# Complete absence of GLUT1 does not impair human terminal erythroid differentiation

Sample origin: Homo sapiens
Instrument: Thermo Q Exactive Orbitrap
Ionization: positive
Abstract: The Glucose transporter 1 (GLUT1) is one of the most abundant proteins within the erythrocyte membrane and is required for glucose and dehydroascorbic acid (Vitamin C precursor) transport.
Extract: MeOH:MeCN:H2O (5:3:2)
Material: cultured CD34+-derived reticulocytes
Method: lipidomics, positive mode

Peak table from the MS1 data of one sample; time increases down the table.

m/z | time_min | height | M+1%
236.0123 | 3.42 | 2.5e4 | -
251.9698 | 3.44 | 2.5e4 | -
546.4001 | 3.44 | 2.2e4 | -
401.1836 | 3.44 | 2.2e4 | -
738.5916 | 3.46 | 2.3e4 | -
194.1542 | 3.46 | 2.0e4 | -
398.1448 | 3.46 | 1.7e4 | -
490.2283 | 3.48 | 5.4e4 | -
424.2181 | 3.48 | 3.0e4 | -
237.2214 | 3.48 | 2.2e4 | -
316.1757 | 3.48 | 1.8e4 | -
457.1370 | 3.53 | 3.9e4 | -
423.2140 | 3.55 | 1.1e5 | -
660.6142 | 3.55 | 8.0e4 | 48
423.1778 | 3.55 | 3.1e4 | -
343.2954 | 3.55 | 2.1e4 | -
483.2719 | 3.57 | 1.2e5 | -
464.3734 | 3.57 | 2.7e4 | -
435.1421 | 3.57 | 2.7e4 | -
309.2062 | 3.57 | 2.4e4 | -
208.1335 | 3.57 | 2.2e4 | -
153.1024 | 3.57 | 2.2e4 | -
272.1495 | 3.57 | 2.1e4 | -
224.1283 | 3.57 | 2.1e4 | -
329.0052 | 3.57 | 2.0e4 | -
383.3310 | 3.59 | 5.3e4 | -
471.2141 | 3.59 | 4.9e4 | -
180.0453 | 3.59 | 3.0e4 | -
424.3636 | 3.59 | 2.7e4 | -
224.0261 | 3.59 | 2.3e4 | -
211.1694 | 3.59 | 2.0e4 | -
442.2283 | 3.61 | 7.7e4 | -
674.6297 | 3.61 | 5.2e4 | 59
199.1807 | 3.61 | 2.0e4 | -
727.6813 | 3.63 | 6.0e4 | 60
559.4934 | 3.63 | 5.2e4 | -
441.1889 | 3.63 | 3.8e4 | -
416.1555 | 3.63 | 2.8e4 | -
363.1567 | 3.66 | 5.2e4 | -
290.2690 | 3.66 | 3.3e4 | -
439.1882 | 3.66 | 2.4e4 | -
769.6737 | 3.68 | 6.8e4 | 66
453.2246 | 3.68 | 4.3e4 | -
523.4721 | 3.68 | 2.8e4 | -
740.5224 | 3.68 | 2.8e4 | -
804.7104 | 3.68 | 2.4e4 | -
570.4570 | 3.68 | 2.4e4 | -
231.1592 | 3.68 | 2.1e4 | -
159.1169 | 3.70 | 3.1e4 | -
794.6076 | 3.70 | 3.0e4 | -
182.1177 | 3.70 | 2.6e4 | -
1194.8181 | 3.72 | 2.7e4 | -
159.0418 | 3.72 | 2.2e4 | -
181.1588 | 3.72 | 2.1e4 | -
253.1435 | 3.74 | 3.9e4 | -
546.9554 | 3.74 | 3.1e4 | -
153.0546 | 3.74 | 2.6e4 | -
502.3736 | 3.74 | 2.3e4 | -
245.1382 | 3.74 | 2.3e4 | -
186.9936 | 3.77 | 5.2e4 | -
327.1801 | 3.77 | 2.9e4 | -
225.1850 | 3.77 | 2.6e4 | -
147.1168 | 3.77 | 2.4e4 | -
394.1955 | 3.77 | 2.3e4 | -
240.1230 | 3.77 | 2.0e4 | -
363.2528 | 3.79 | 4.0e4 | -
253.1798 | 3.79 | 3.9e4 | -
327.0082 | 3.79 | 2.7e4 | -
329.1591 | 3.79 | 2.5e4 | -
499.2461 | 3.79 | 2.5e4 | -
158.1176 | 3.79 | 2.3e4 | -
285.2981 | 3.81 | 1.3e5 | -
492.4048 | 3.81 | 1.0e5 | -
450.2486 | 3.81 | 4.0e4 | -
464.9527 | 3.81 | 3.9e4 | -
420.2640 | 3.81 | 3.7e4 | -
530.9817 | 3.81 | 3.6e4 | -
218.9433 | 3.81 | 3.4e4 | -
221.1537 | 3.81 | 3.1e4 | -
376.1867 | 3.81 | 2.5e4 | -
235.2058 | 3.81 | 2.4e4 | -
460.2894 | 3.81 | 2.3e4 | -
272.1856 | 3.81 | 2.2e4 | -
135.1168 | 3.81 | 2.1e4 | -
462.2934 | 3.83 | 4.4e4 | -
251.0468 | 3.83 | 3.9e4 | -
267.1954 | 3.83 | 3.0e4 | -
254.1752 | 3.83 | 2.5e4 | -
263.1640 | 3.83 | 2.4e4 | -
512.4155 | 3.83 | 2.2e4 | -
199.1693 | 3.85 | 4.1e4 | -
259.1904 | 3.85 | 2.6e4 | -
313.1434 | 3.87 | 1.2e5 | -
136.1121 | 3.87 | 5.4e4 | -
448.9785 | 3.87 | 4.4e4 | -
376.2317 | 3.87 | 4.4e4 | -
277.1799 | 3.87 | 3.0e4 | -
433.0047 | 3.87 | 2.6e4 | -
434.2385 | 3.87 | 2.5e4 | -
173.1173 | 3.87 | 2.3e4 | -
169.0860 | 3.90 | 1.4e5 | -
284.9724 | 3.90 | 1.3e5 | -
161.0960 | 3.90 | 8.4e4 | -
153.0910 | 3.90 | 7.5e4 | -
195.1380 | 3.90 | 6.3e4 | -
300.9463 | 3.90 | 6.2e4 | -
209.1132 | 3.90 | 4.6e4 | -
175.1118 | 3.90 | 4.6e4 | -
186.9955 | 3.90 | 4.5e4 | -
702.3997 | 3.90 | 3.7e4 | -
219.1382 | 3.90 | 3.5e4 | -
205.1224 | 3.90 | 3.4e4 | -
493.4081 | 3.90 | 3.4e4 | -
212.1283 | 3.90 | 3.2e4 | -
301.1648 | 3.90 | 3.2e4 | -
219.1744 | 3.90 | 2.9e4 | -
502.2353 | 3.90 | 2.8e4 | -
211.1692 | 3.90 | 2.5e4 | -
213.1595 | 3.90 | 2.4e4 | -
198.1125 | 3.90 | 2.4e4 | -
140.1070 | 3.90 | 2.2e4 | -
254.1387 | 3.90 | 2.1e4 | -
193.1588 | 3.90 | 1.9e4 | -
131.1625 | 3.92 | 5.4e4 | -
267.1717 | 3.92 | 3.5e4 | -
136.9402 | 3.92 | 3.4e4 | -
372.3198 | 3.92 | 3.3e4 | -
215.1643 | 3.92 | 3.0e4 | -
257.2111 | 3.92 | 2.9e4 | -
479.2847 | 3.92 | 2.9e4 | -
366.9756 | 3.92 | 2.7e4 | -
342.1782 | 3.92 | 2.7e4 | -
357.1909 | 3.92 | 2.6e4 | -
268.1543 | 3.92 | 2.5e4 | -
335.2216 | 3.92 | 2.3e4 | -
164.1070 | 3.92 | 2.0e4 | -
139.0754 | 3.94 | 7.2e4 | -
141.0910 | 3.94 | 5.5e4 | -
202.9693 | 3.94 | 4.6e4 | -
325.2009 | 3.94 | 4.5e4 | -
413.2319 | 3.94 | 4.2e4 | -
362.2171 | 3.94 | 3.5e4 | -
276.1443 | 3.94 | 3.4e4 | -
467.2432 | 3.94 | 3.0e4 | -
320.1703 | 3.94 | 2.3e4 | -
720.4100 | 3.96 | 4.7e4 | 58
661.3575 | 3.96 | 4.4e4 | -
257.1387 | 3.96 | 3.8e4 | -
197.1538 | 3.96 | 3.5e4 | -
285.2425 | 3.96 | 2.9e4 | -
189.0910 | 3.96 | 2.7e4 | -
213.1849 | 3.96 | 2.6e4 | -
425.3626 | 3.96 | 2.5e4 | -
794.4464 | 3.96 | 2.4e4 | -
178.1227 | 3.96 | 2.3e4 | -
207.1017 | 3.96 | 2.2e4 | -
201.1122 | 3.98 | 4.3e4 | -
288.2533 | 3.98 | 3.1e4 | -
437.2378 | 4.00 | 6.8e4 | -
205.0037 | 4.00 | 5.0e4 | -
468.2649 | 4.00 | 3.6e4 | -
679.3670 | 4.00 | 3.0e4 | -
346.1859 | 4.00 | 2.9e4 | -
308.1856 | 4.00 | 2.6e4 | -
394.3460 | 4.00 | 2.2e4 | -
364.1966 | 4.00 | 2.1e4 | -
575.3199 | 4.03 | 4.1e4 | -
526.2810 | 4.03 | 4.0e4 | -
248.0348 | 4.03 | 3.9e4 | -
142.1420 | 4.03 | 3.6e4 | -
401.2319 | 4.03 | 3.6e4 | -
243.1233 | 4.03 | 3.2e4 | -
383.2215 | 4.03 | 2.7e4 | -
249.1486 | 4.03 | 2.6e4 | -
546.3996 | 4.03 | 2.5e4 | -
660.3529 | 4.05 | 7.8e4 | -
419.2261 | 4.05 | 7.7e4 | -
412.1881 | 4.05 | 7.7e4 | 29
357.2788 | 4.05 | 5.8e4 | -
136.0838 | 4.05 | 4.5e4 | -
281.1747 | 4.05 | 3.9e4 | -
418.2462 | 4.05 | 3.3e4 | -
260.1486 | 4.05 | 3.1e4 | -
422.2534 | 4.05 | 2.6e4 | -
440.3585 | 4.05 | 2.3e4 | -
190.1074 | 4.07 | 5.5e4 | -
376.2316 | 4.07 | 4.5e4 | -
734.3895 | 4.07 | 3.2e4 | -
285.2059 | 4.07 | 2.5e4 | -
353.1958 | 4.07 | 2.5e4 | -
484.3842 | 4.07 | 2.2e4 | -
179.1067 | 4.09 | 7.0e4 | -
267.1591 | 4.09 | 6.6e4 | -
195.1018 | 4.09 | 4.8e4 | -
306.1548 | 4.09 | 3.5e4 | -
242.1387 | 4.09 | 3.2e4 | -
145.1336 | 4.09 | 2.3e4 | -
252.1595 | 4.13 | 2.2e4 | -
394.1797 | 4.16 | 7.0e4 | -
538.3170 | 4.16 | 4.0e4 | -
